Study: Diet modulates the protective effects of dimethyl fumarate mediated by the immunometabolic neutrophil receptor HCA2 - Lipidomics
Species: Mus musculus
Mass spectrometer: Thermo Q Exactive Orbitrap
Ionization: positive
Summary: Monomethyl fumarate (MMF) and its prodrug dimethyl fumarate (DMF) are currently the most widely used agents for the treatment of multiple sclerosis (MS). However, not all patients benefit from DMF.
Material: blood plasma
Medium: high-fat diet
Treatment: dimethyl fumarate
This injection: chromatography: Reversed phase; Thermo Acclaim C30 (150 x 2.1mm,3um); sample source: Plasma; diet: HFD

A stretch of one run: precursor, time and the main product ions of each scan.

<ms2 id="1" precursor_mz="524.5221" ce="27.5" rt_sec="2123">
<peak_mz>91.951 405.839 464.466</peak_mz>
<y>4 2 100</y>
</ms2>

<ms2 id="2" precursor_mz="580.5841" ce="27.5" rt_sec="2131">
<peak_mz>52.958 65.978 91.950 241.816 270.114 436.713 520.449 520.529</peak_mz>
<y>2 2 7 3 3 2 4 100</y>
</ms2>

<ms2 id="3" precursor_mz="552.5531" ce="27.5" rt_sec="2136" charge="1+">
<peak_mz>91.949 91.954 492.497</peak_mz>
<y>3 2 100</y>
</ms2>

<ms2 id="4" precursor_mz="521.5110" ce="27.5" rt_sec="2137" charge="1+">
<peak_mz>75.026 77.966 91.951 93.037 116.053 149.856 521.515</peak_mz>
<y>9 6 13 28 11 6 100</y>
</ms2>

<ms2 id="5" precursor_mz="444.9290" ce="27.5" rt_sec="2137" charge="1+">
<peak_mz>121.111 141.147 152.005 158.965 160.069 172.982 265.311 315.831 365.703 406.727 429.048</peak_mz>
<y>74 70 69 95 67 100 73 70 71 85 76</y>
</ms2>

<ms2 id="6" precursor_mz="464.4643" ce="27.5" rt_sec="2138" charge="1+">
<peak_mz>54.070 55.027 88.090 91.951 187.003 464.465</peak_mz>
<y>3 4 3 10 4 100</y>
</ms2>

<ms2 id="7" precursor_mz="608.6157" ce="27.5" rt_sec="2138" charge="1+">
<peak_mz>60.951 74.052 91.948 91.953 92.018 108.974 165.824 548.560 548.642</peak_mz>
<y>5 3 3 8 3 3 3 100 2</y>
</ms2>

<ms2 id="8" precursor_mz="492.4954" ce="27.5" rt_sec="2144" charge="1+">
<peak_mz>70.955 91.952 135.988 191.089 261.826 378.845 492.497</peak_mz>
<y>4 11 5 4 5 4 100</y>
</ms2>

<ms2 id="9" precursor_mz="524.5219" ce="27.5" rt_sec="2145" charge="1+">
<peak_mz>91.953 405.839 464.466</peak_mz>
<y>3 3 100</y>
</ms2>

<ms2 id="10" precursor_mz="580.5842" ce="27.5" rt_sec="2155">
<peak_mz>57.836 82.493 83.739 84.548 91.952 92.466 93.609 126.529 174.571 195.299 270.656 520.529</peak_mz>
<y>5 2 2 2 6 2 2 2 2 2 2 100</y>
</ms2>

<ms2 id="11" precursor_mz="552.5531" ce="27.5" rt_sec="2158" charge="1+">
<peak_mz>91.952 492.497</peak_mz>
<y>3 100</y>
</ms2>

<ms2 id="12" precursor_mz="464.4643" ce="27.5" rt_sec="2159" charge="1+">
<peak_mz>57.940 91.949 380.337 464.466</peak_mz>
<y>3 4 4 100</y>
</ms2>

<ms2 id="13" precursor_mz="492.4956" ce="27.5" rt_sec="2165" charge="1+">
<peak_mz>73.915 91.953 93.904 462.319 492.497</peak_mz>
<y>4 11 5 5 100</y>
</ms2>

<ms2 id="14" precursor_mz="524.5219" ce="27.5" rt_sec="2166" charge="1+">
<peak_mz>91.950 464.466</peak_mz>
<y>3 100</y>
</ms2>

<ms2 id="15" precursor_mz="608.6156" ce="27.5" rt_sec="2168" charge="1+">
<peak_mz>60.951 91.953 123.922 186.897 548.560</peak_mz>
<y>5 7 3 3 100</y>
</ms2>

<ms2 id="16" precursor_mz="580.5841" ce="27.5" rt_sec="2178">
<peak_mz>91.950 172.981 201.086 226.953 278.153 328.981 520.450 520.529 580.582</peak_mz>
<y>7 2 2 2 2 3 4 100 3</y>
</ms2>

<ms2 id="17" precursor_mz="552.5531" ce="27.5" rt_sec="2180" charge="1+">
<peak_mz>91.950 492.498</peak_mz>
<y>4 100</y>
</ms2>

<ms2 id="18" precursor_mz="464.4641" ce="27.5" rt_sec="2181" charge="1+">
<peak_mz>57.063 91.952 137.181 296.370 452.263 464.466</peak_mz>
<y>3 8 3 3 3 100</y>
</ms2>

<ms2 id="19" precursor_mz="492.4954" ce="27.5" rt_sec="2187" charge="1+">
<peak_mz>50.964 50.969 91.949 91.955 127.851 258.082 342.245 359.772 492.497</peak_mz>
<y>4 4 9 8 4 4 5 4 100</y>
</ms2>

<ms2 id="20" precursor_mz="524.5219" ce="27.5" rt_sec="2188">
<peak_mz>91.950 405.837 423.851 464.466</peak_mz>
<y>3 3 3 100</y>
</ms2>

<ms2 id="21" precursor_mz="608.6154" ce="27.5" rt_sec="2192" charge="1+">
<peak_mz>59.089 60.951 91.951 215.760 290.871 506.488 548.560</peak_mz>
<y>3 4 6 3 3 4 100</y>
</ms2>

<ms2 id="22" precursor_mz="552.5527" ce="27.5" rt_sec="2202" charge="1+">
<peak_mz>91.952 103.884 122.855 141.928 381.464 492.497</peak_mz>
<y>11 3 3 2 3 100</y>
</ms2>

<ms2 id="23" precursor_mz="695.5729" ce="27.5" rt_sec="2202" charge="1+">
<peak_mz>70.998 91.951 166.894 327.229 502.432 553.210 577.148</peak_mz>
<y>17 100 18 50 23 22 22</y>
</ms2>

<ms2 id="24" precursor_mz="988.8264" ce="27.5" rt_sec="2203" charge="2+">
<peak_mz>135.728 152.251 157.127 157.951 158.965 172.377 182.398 199.221 226.952 240.968 285.157 294.941 308.957 362.928 376.944 430.916 444.930 580.914 941.586</peak_mz>
<y>6 5 6 6 13 7 6 7 100 72 8 17 13 45 79 48 65 10 11</y>
</ms2>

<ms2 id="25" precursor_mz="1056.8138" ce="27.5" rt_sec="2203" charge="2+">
<peak_mz>158.964 214.751 226.952 230.093 240.968 270.075 362.926 376.942 430.917 444.931 464.096 517.586 580.905 1085.928 1162.638 2099.607</peak_mz>
<y>14 9 100 9 63 10 77 76 49 73 12 11 18 13 14 17</y>
</ms2>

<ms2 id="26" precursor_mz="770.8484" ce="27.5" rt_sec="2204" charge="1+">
<peak_mz>90.977 91.954 158.965 184.074 226.952 318.369 343.093 362.927 629.049 752.197</peak_mz>
<y>10 16 14 12 100 7 7 9 8 9</y>
</ms2>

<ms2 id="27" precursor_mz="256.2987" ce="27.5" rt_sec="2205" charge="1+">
<peak_mz>60.081 256.301</peak_mz>
<y>1 100</y>
</ms2>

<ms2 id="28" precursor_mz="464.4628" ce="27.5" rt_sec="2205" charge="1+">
<peak_mz>61.961 72.033 91.948 91.954 364.797 444.192 464.466</peak_mz>
<y>22 30 62 100 32 37 100</y>
</ms2>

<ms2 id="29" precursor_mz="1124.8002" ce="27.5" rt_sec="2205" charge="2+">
<peak_mz>156.663 158.964 165.719 174.265 226.952 240.967 302.186 308.956 362.927 376.943 430.918 444.930 498.904 512.924 580.910 829.165 1486.744</peak_mz>
<y>8 9 9 10 100 35 9 15 50 50 52 73 18 14 19 16 16</y>
</ms2>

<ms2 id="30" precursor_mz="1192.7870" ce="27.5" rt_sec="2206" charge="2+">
<peak_mz>226.953 240.968 342.854 362.928 376.943 386.447 430.915 444.932 512.920 580.907 589.696 832.079 1234.500 1892.761 2214.921</peak_mz>
<y>100 56 21 85 52 17 75 83 26 23 20 29 25 27 29</y>
</ms2>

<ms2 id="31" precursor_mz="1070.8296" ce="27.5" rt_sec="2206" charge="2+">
<peak_mz>155.586 190.239 226.953 240.967 362.929 376.943 390.955 444.933 458.948 474.649 474.720</peak_mz>
<y>15 21 55 100 35 82 47 84 35 26 28</y>
</ms2>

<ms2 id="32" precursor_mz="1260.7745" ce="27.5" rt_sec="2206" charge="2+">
<peak_mz>223.702 226.952 237.161 240.967 241.419 247.342 293.992 323.788 362.929 376.944 430.918 444.931 458.045 498.897 512.921 541.966 578.555 1650.687 1798.259 1849.393 1866.613</peak_mz>
<y>28 100 30 38 32 31 35 35 54 61 82 81 41 45 48 49 36 54 51 55 50</y>
</ms2>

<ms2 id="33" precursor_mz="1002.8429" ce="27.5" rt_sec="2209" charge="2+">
<peak_mz>172.981 191.027 198.219 200.421 226.953 240.967 241.081 463.366 505.732 537.452 590.473 607.590 847.296 854.970 961.076 1774.334</peak_mz>
<y>59 60 67 60 78 85 62 85 80 74 88 93 100 91 85 95</y>
</ms2>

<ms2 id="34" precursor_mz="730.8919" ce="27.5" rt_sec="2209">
<peak_mz>91.952 91.957 240.969 616.348</peak_mz>
<y>100 27 25 23</y>
</ms2>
